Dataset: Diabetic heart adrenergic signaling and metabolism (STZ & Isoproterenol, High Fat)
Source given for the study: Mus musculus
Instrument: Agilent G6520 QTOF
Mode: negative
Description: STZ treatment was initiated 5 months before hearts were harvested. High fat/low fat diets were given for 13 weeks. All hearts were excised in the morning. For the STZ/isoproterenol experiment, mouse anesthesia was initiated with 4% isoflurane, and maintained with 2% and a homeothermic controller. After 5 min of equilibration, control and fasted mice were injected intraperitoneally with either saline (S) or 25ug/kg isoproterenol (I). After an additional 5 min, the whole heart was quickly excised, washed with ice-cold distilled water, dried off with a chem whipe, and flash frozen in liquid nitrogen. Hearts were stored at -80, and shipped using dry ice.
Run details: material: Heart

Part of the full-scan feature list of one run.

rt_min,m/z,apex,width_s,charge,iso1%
14.98,365.206,1.2e3,30,-,-
14.98,248.959,9.8e2,67,-,-
14.98,607.339,9.1e2,9,-,-
14.98,361.165,8.2e2,9,-,-
14.98,404.112,7.4e2,9,-,-
14.98,260.906,7.0e2,15,-,-
14.99,959.940,1.3e3,10,-,-
14.99,486.233,1.2e3,11,-,-
14.99,699.344,7.9e2,12,-,-
14.99,573.291,7.4e2,22,-,-
15.01,502.237,1.4e3,22,-,-
15.01,418.211,1.3e3,60,-,-
15.01,289.893,1.1e3,77,-,-
15.01,406.225,9.9e2,17,-,-
15.03,697.322,9.1e2,60,-,-
15.03,514.258,8.2e2,4,-,-
15.03,442.109,8.1e2,18,-,-
15.03,436.262,8.0e2,12,-,-
15.03,639.299,7.3e2,28,-,-
15.04,259.967,9.3e2,8,-,-
15.04,442.118,8.6e2,14,-,-
15.04,729.330,7.9e2,37,-,-
15.04,304.045,7.2e2,28,-,-
15.06,270.884,1.1e3,16,-,-
15.06,389.103,1.0e3,23,-,-
15.06,458.202,9.5e2,16,-,-
15.06,565.277,8.7e2,8,-,-
15.06,272.868,7.7e2,6,-,-
15.06,417.161,7.4e2,18,-,-
15.07,521.086,9.3e2,45,-,-
15.07,543.260,7.0e2,10,-,-
15.09,474.230,1.3e3,10,-,-
15.09,432.247,1.2e3,10,-,-
15.09,485.243,1.1e3,47,-,-
15.09,403.160,7.7e2,21,-,-
15.09,294.872,7.7e2,40,-,-
15.09,675.324,7.6e2,19,-,-
15.11,531.268,1.3e3,25,-,-
15.11,605.311,9.6e2,26,-,-
15.11,328.939,8.0e2,6,-,-
15.12,288.051,7.8e2,19,-,-
15.14,401.175,9.8e2,135,-,-
15.14,663.324,9.8e2,29,-,-
15.14,431.256,9.5e2,10,-,-
15.14,290.049,7.3e2,4,-,-
15.16,275.091,9.4e2,11,-,-
15.17,390.110,1.0e3,14,-,-
15.17,545.274,8.0e2,8,-,-
15.17,230.902,8.0e2,36,-,-
15.17,506.275,7.2e2,8,-,-
15.17,520.277,7.1e2,8,-,-
15.19,192.057,1.1e3,77,-,-
15.19,361.168,1.0e3,43,-,-
15.19,460.279,8.0e2,22,-,-
15.21,283.248,1.4e3,40,-,-
15.21,248.030,9.6e2,61,-,-
15.21,544.274,9.1e2,12,-,-
15.21,464.246,7.9e2,8,-,-
15.22,448.251,1.4e3,20,-,-
15.22,405.142,1.3e3,12,-,-
15.22,252.992,1.2e3,10,-,-
15.22,341.013,1.1e3,65,-,-
15.22,458.197,1.0e3,14,-,-
15.22,304.152,9.8e2,10,-,-
15.22,518.262,9.3e2,20,-,-
15.22,674.336,8.8e2,29,-,-
15.22,675.334,8.2e2,7,-,-
15.22,318.129,7.7e2,14,-,-
15.22,645.323,7.4e2,26,1,51
15.22,334.116,7.4e2,4,-,-
15.22,276.208,7.0e2,10,-,-
15.24,402.123,1.2e3,16,-,-
15.24,391.231,1.1e3,26,-,-
15.24,321.179,1.1e3,40,-,-
15.24,547.273,9.3e2,17,-,-
15.24,574.289,7.4e2,10,-,-
15.26,709.320,8.2e2,41,-,-
15.26,372.116,7.5e2,8,-,-
15.26,257.912,7.5e2,12,-,-
15.27,289.062,1.0e3,8,-,-
15.27,431.250,9.0e2,17,-,-
15.27,478.276,7.5e2,24,-,-
15.27,274.864,7.0e2,8,-,-
15.29,493.276,9.0e2,8,-,-
15.31,671.307,1.4e3,144,-,-
15.31,233.027,1.1e3,7,-,-
15.31,415.156,9.0e2,30,-,-
15.32,516.262,1.2e3,21,-,-
15.32,252.988,1.1e3,10,-,-
15.32,261.109,7.3e2,13,-,-
15.34,262.991,1.4e3,7,-,-
15.34,445.239,1.2e3,14,-,-
15.34,406.229,1.1e3,22,-,-
15.34,591.297,9.2e2,18,-,-
15.36,405.135,1.3e3,11,-,-
15.36,331.081,1.1e3,13,-,-
15.36,442.113,8.8e2,9,-,-
15.36,271.083,8.4e2,28,-,-
15.37,460.216,1.3e3,18,-,-
15.37,272.870,8.4e2,34,-,-
